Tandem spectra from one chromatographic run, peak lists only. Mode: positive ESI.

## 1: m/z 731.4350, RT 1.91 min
136.0809  100
115.0915  75
102.0592  40
226.1253  39
70.0696  31
84.0486  30
86.1012  29
141.1074  24
247.1174  22
620.3226  22
231.1071  16
119.0556  13
246.1312  12
137.0839  12

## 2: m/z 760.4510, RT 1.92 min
115.0902  100
226.1264  92
136.0804  85
70.0682  57
102.0589  48
84.0482  35
86.1001  33
282.2840  28
185.1348  28
249.1687  27
389.1898  24
620.3277  23
264.1443  17
169.1420  16

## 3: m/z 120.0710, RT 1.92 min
77.0426  100
91.0583  41
78.0483  13
103.0585  13
93.0587  9
118.0692  7
80.0589  6
104.0498  6
94.0645  6
103.0477  5

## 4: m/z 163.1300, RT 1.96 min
147.0975  100
148.1037  26
132.0746  12
77.0418  7
106.0689  7
109.0805  5
79.0582  5
133.0798  5
131.0626  5
103.0585  4
161.1131  4
94.0694  4
135.0984  4
163.1287  3

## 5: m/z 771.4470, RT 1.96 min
115.0904  100
102.0600  81
84.0487  67
136.0806  60
226.1283  30
185.1357  27
70.0688  26
595.3363  24
482.2535  22
282.2895  19
758.3907  14
140.1149  10
534.4210  9
86.1007  9

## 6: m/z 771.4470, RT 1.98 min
115.0915  100
102.0595  66
84.0490  57
185.1339  48
136.0812  43
226.1260  35
70.0690  29
595.3391  25
140.1124  21
548.3868  17
482.2519  16
282.2904  15
86.1000  11
198.1289  10

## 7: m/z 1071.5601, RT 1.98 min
1071.5621  100
1043.5667  5
1054.5358  4
1053.5526  4
1044.5657  3
1028.5283  2
1027.5343  2
1042.5485  1
1041.5492  1
914.5214  1
1055.5398  1
1045.5658  1
999.5308  1

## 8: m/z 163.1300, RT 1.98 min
147.0975  100
148.1044  28
77.0401  10
120.0845  9
103.0580  8
163.1293  8
132.0749  7
106.0698  6
130.0697  4
131.0658  4
109.0818  4
121.0825  4
158.0742  3
80.0542  3

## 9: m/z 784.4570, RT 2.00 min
185.1347  100
140.1127  81
102.0601  62
84.0482  37
136.0800  36
70.0706  24
226.1232  23
595.3360  18
482.2450  15
167.1272  14
557.2773  14
784.4557  14
86.1018  13
659.3381  13

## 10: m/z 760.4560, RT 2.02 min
115.0915  100
226.1255  80
102.0589  40
136.0797  37
84.0505  34
249.1664  32
70.0691  30
198.1346  23
135.0862  23
116.0980  21
231.1034  19
620.2982  17
282.2834  16
247.1193  16

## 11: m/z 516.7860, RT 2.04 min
212.2434  100
136.0815  86
119.0538  19
107.0551  18
84.0489  14
146.0680  13
137.0824  12
153.0720  12
188.0844  11
181.0708  11
171.0811  11
213.2455  10
233.1024  10
102.0610  10

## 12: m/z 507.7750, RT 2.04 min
198.2286  100
136.0817  72
233.1004  72
120.0858  44
188.0753  43
107.0540  40
212.2466  40
102.0590  34
145.0740  30
153.0587  29
269.0850  27
108.0576  27
157.0701  27
91.0599  26

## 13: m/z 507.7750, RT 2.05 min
198.2281  100
212.2457  56
107.0518  42
136.0810  40
233.1017  40
188.0786  36
91.0569  31
116.0729  31
135.0467  24
213.2513  23
120.0846  23
146.0632  22
129.0678  15
254.2636  15

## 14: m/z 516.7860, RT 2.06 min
136.0806  100
212.2451  60
107.0512  20
119.0539  17
84.0470  17
137.0873  14
275.1107  14
91.0598  14
199.0793  13
238.2588  12
171.0818  11
264.2311  11
295.2881  11
147.0499  10

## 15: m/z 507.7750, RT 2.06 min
198.2279  100
212.2472  61
125.0765  37
172.0772  33
188.0776  32
130.0589  31
121.1113  30
107.0546  30
120.0883  28
136.0787  28
143.0854  27
372.8045  27
129.0701  25
181.0558  23

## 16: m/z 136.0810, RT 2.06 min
80.9783  100
98.9893  18
119.0404  18
121.0783  13
82.9796  8
62.9664  8
124.1000  7
122.0891  6
65.0419  6
77.0140  6
91.0666  5
77.0443  5

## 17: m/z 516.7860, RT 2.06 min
136.0811  100
212.2468  55
84.0476  27
107.0527  27
119.0511  20
198.2315  17
91.0597  16
213.2513  11
237.2285  11
143.0853  10
330.1215  9
137.0827  9
238.2618  9
102.0574  8

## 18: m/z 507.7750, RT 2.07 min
136.0793  100
198.2314  81
107.0563  36
212.2451  35
236.2474  34
84.0505  33
119.0566  31
261.1057  29
188.0795  26
240.2428  24
266.0891  21
322.2851  21
126.0600  21
84.0414  19

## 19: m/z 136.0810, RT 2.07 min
80.9785  100
119.0389  23
98.9896  21
62.9662  13
92.0274  9
120.0378  7
108.0853  5
108.0536  4
91.0559  4
100.9615  4
56.9689  4
87.0176  4
91.0676  4
107.0784  4

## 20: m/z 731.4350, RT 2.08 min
115.0912  100
226.1259  81
120.0854  79
102.0583  40
70.0680  32
84.0494  32
86.1025  31
268.2721  22
136.0791  21
231.1083  17
101.0732  17
233.1725  16
675.4524  14
396.2359  14

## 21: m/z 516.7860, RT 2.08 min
136.0831  100
198.2288  37
212.2441  22
119.0548  21
91.0572  20
188.0753  17
84.0496  16
154.0597  16
268.1052  14
261.0913  14
87.0618  12
107.0536  11
167.0494  11
98.0666  11

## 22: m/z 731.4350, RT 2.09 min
115.0917  100
120.0860  95
226.1269  45
102.0593  36
136.0793  30
70.0686  28
84.0497  27
86.0986  23
231.1063  21
249.1680  14
268.2716  12
113.1161  11
227.1303  11
675.4581  11

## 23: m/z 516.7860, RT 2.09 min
136.0801  100
212.2433  79
107.0550  35
198.2284  34
91.0592  34
146.0652  20
102.0601  18
84.0467  17
147.0466  14
119.0533  13
167.0545  13
124.0447  13
128.0639  13
251.0785  13

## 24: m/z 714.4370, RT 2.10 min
115.0914  100
86.1003  59
226.1262  57
102.0613  49
84.0494  37
70.0680  23
198.1331  21
268.2723  20
675.4520  18
141.1058  15
136.0815  14
249.1671  12
101.0752  11
231.1041  10

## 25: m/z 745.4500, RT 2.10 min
115.0914  100
226.1261  67
136.0814  66
102.0596  41
70.0696  36
84.0487  36
249.1654  27
198.1304  18
86.1009  17
247.1161  14
620.3196  14
181.1049  13
169.1403  13
231.1085  12

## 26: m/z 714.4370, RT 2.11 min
115.0911  100
226.1260  68
86.1003  39
84.0491  37
70.0690  35
102.0589  32
268.2660  19
339.2128  14
570.3481  13
141.1065  12
198.1308  12
136.0744  12
249.1678  11
203.1075  11

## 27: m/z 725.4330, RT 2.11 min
115.0904  100
84.0475  78
102.0597  70
517.3235  43
70.0688  30
226.1270  24
404.2432  20
86.1022  19
680.3876  18
268.2606  16
268.2789  14
116.0935  14
229.1606  14
534.3708  13

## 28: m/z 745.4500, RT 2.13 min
115.0916  100
226.1261  78
136.0810  70
102.0593  38
70.0684  37
84.0486  34
86.0991  23
249.1688  22
198.1299  17
246.1317  16
389.1945  14
169.1409  12
659.4549  11
203.1075  11

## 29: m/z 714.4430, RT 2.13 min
226.1257  100
115.0911  82
84.0483  47
86.1014  43
70.0692  35
102.0597  33
141.1076  23
268.2719  21
249.1691  17
231.1065  17
101.0750  17
198.1308  15
197.1345  14
570.3439  14

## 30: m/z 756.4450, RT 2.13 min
115.0907  100
102.0598  61
84.0484  30
136.0792  29
595.3343  27
496.2700  18
482.2506  17
70.0696  15
226.1253  11
197.1379  10
518.3820  9
86.1011  9
712.3425  8
119.0506  7

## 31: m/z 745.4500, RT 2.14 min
226.1263  100
136.0807  77
115.0911  39
249.1663  35
247.1156  25
198.1285  23
389.1936  21
620.3181  21
659.4475  15
169.1396  14
231.1046  13
203.1080  12
412.2292  12
523.2692  12

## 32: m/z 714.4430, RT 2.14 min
115.0910  100
226.1292  53
84.0492  51
102.0603  46
86.1004  39
70.0680  33
268.2721  16
198.1329  15
101.0777  15
197.1396  13
675.4464  11
339.2173  11
570.3458  11
213.0934  10

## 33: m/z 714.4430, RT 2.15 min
115.0903  100
226.1255  57
102.0595  35
84.0472  35
86.1009  29
70.0693  25
136.0805  16
249.1679  15
141.1092  15
675.4536  14
198.1318  13
268.2726  11
473.2961  10
199.1892  9

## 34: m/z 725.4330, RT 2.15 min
115.0910  100
84.0485  74
102.0594  67
517.3281  38
70.0690  34
680.3910  24
404.2398  18
226.1229  17
268.2729  15
518.3296  15
291.1494  14
86.1019  12
208.1167  12
504.2712  10

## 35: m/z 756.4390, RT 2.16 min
115.0907  100
102.0589  71
136.0813  53
84.0490  51
595.3300  26
482.2473  24
226.1275  23
70.0675  15
119.0546  11
518.3739  11
198.1304  10
179.0508  10
197.1374  9
596.3361  9

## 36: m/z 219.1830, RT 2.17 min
105.0731  100
145.1071  92
91.0586  71
203.1534  67
133.1035  64
119.0906  56
128.0624  44
79.0566  42
77.0412  37
121.1060  33
115.0564  29
120.0950  24
117.0727  24
219.1848  24

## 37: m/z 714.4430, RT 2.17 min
115.0910  100
226.1261  92
102.0590  56
86.1003  49
70.0687  46
84.0476  44
268.2705  20
249.1709  18
339.2078  16
136.0800  16
231.1083  15
675.4579  13
101.0776  12
197.1357  12

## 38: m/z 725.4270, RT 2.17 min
102.0592  100
115.0919  87
84.0486  73
70.0684  33
517.3269  26
268.2720  24
86.0995  19
226.1239  18
404.2383  18
680.3917  17
504.2836  14
319.1485  13
208.1179  12
229.1605  11

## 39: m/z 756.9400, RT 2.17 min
115.0908  100
136.0815  73
84.0489  59
102.0609  45
595.3352  35
226.1301  22
197.1369  20
70.0674  20
518.3737  19
319.1830  19
744.3734  13
712.3517  13
426.1678  12
543.2793  10

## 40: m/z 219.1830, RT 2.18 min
203.1507  100
91.0570  85
119.0901  76
133.1062  69
105.0759  67
121.1051  61
130.0766  52
129.0770  43
145.1066  37
120.0941  36
77.0423  29
173.1021  28
187.1175  26
117.0743  25

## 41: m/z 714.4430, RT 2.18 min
115.0909  100
226.1264  67
86.1012  60
70.0691  37
102.0596  33
268.2735  30
84.0486  29
136.0815  16
231.1060  14
198.1338  13
141.1073  11
197.1334  11
101.0757  11
675.4536  10

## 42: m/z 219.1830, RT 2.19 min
203.1494  100
133.1055  85
119.0883  66
105.0750  56
117.0733  55
131.0899  51
121.1062  47
145.1052  39
115.0590  37
129.0714  34
147.0853  33
91.0588  32
187.1182  30
161.1398  27

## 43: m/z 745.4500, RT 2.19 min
115.0920  100
136.0811  91
226.1271  44
102.0583  40
249.1702  38
70.0695  33
231.1021  26
198.1305  18
86.1000  18
84.0492  17
91.0554  17
246.1318  12
371.1911  12
389.1951  12

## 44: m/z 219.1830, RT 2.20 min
203.1487  100
119.0894  100
105.0747  65
133.1063  60
91.0599  44
128.0677  42
121.1071  40
79.0588  32
219.1804  32
103.0578  30
130.0774  30
204.1478  29
107.0890  26
129.0710  26

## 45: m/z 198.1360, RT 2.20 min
91.0584  100
138.9566  45
120.9446  11
72.9418  10
157.9696  10
129.0758  8
96.0079  7
134.0877  7
149.1134  7
96.9615  6
126.0599  6
154.1281  6
141.0781  6
170.0947  6

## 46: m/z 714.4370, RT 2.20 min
115.0910  100
226.1268  97
84.0479  62
70.0694  55
86.0992  49
102.0593  33
74.0581  22
268.2754  22
227.1271  21
297.1639  20
198.1261  20
473.2874  19
294.1885  19
339.2095  19

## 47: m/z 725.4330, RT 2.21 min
102.0606  100
115.0918  79
84.0483  78
70.0706  37
517.3172  35
136.0834  25
654.7180  25
226.1280  22
680.4018  20
601.3383  19
86.0988  19
291.1470  16
181.0666  15
141.1085  14

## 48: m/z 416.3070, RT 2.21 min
219.1817  100
203.1504  41
220.1852  15
204.1537  4
91.0586  3
121.1060  3
133.1064  2

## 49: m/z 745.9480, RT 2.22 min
115.0915  100
136.0824  66
226.1261  57
198.1300  30
102.0585  30
70.0687  23
247.1172  22
169.1399  19
91.0556  17
523.2653  16
129.1068  14
227.1268  14
185.1034  14
249.1652  13

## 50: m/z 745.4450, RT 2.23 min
136.0808  100
115.0899  93
70.0689  59
226.1271  43
84.0482  35
86.1022  28
249.1664  28
102.0571  25
169.1438  20
181.1062  20
84.0872  19
523.2639  19
203.1113  17
227.1296  16

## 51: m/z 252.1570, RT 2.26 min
252.1579  100
236.1248  98
135.0980  52
237.1288  20
223.1189  16
154.0688  15
221.1031  15
222.1113  14
167.0764  13
128.0650  12
136.0957  11
130.0700  10
141.0681  7
220.0953  7

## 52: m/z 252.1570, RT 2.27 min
252.1580  100
236.1254  81
135.0969  81
237.1307  27
222.1108  25
223.1182  21
130.0720  20
221.1030  14
128.0678  14
107.0646  11
143.0661  11
115.0552  10
196.1084  10
94.0704  9

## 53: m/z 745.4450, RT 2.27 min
115.0907  100
136.0820  72
84.0497  58
247.1163  51
70.0674  50
226.1246  46
249.1655  36
620.3317  30
102.0592  29
203.1060  29
227.1349  25
659.4598  25
183.1558  24
553.4578  24

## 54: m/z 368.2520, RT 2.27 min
287.8599  100
270.8621  36
129.0734  17
269.8546  14
107.0893  11
288.8600  11
238.1760  11
81.0754  9
130.0804  9
97.1026  9
119.0570  7
253.1040  7
120.0881  7
190.9335  7

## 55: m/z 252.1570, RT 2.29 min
236.1267  100
252.1581  86
135.0968  58
237.1317  29
223.1189  22
94.0700  13
195.0965  11
221.1041  11
130.0716  11
155.0772  11
107.0657  10
141.0620  10
196.1024  9
181.0802  9

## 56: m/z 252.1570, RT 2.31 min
236.1214  100
135.0968  92
252.1558  87
224.1248  34
223.1169  32
168.0861  31
237.1298  29
236.1427  24
222.1181  23
154.0676  22
125.0774  22
129.0760  18
195.0997  18
115.0523  17

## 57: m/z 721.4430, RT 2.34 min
226.1225  100
115.0910  76
84.0476  57
86.1021  41
102.0598  29
214.1626  26
169.1361  23
70.0708  22
249.1644  18
473.2970  16
294.1842  15
243.1190  14
198.1262  14
72.0842  13

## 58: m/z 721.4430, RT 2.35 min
226.1261  100
254.2536  49
115.0906  47
200.1791  24
339.2082  21
231.1077  20
243.1280  20
136.0807  18
198.1303  18
356.2849  18
199.1857  16
183.1182  15
244.1358  15
249.1662  14

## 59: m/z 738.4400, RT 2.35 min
115.0904  100
136.0802  61
226.1289  43
102.0584  43
84.0494  27
86.1009  20
231.1072  15
137.0822  14
70.0708  13
249.1697  12
247.1177  12
198.1293  10
141.1100  10
274.1310  10

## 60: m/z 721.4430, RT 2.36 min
115.0925  100
226.1247  75
84.0481  39
70.0676  38
86.1025  29
102.0574  29
198.1301  29
124.1168  18
473.2811  17
231.1045  16
197.1347  15
384.2901  14
278.1561  14
570.3490  13
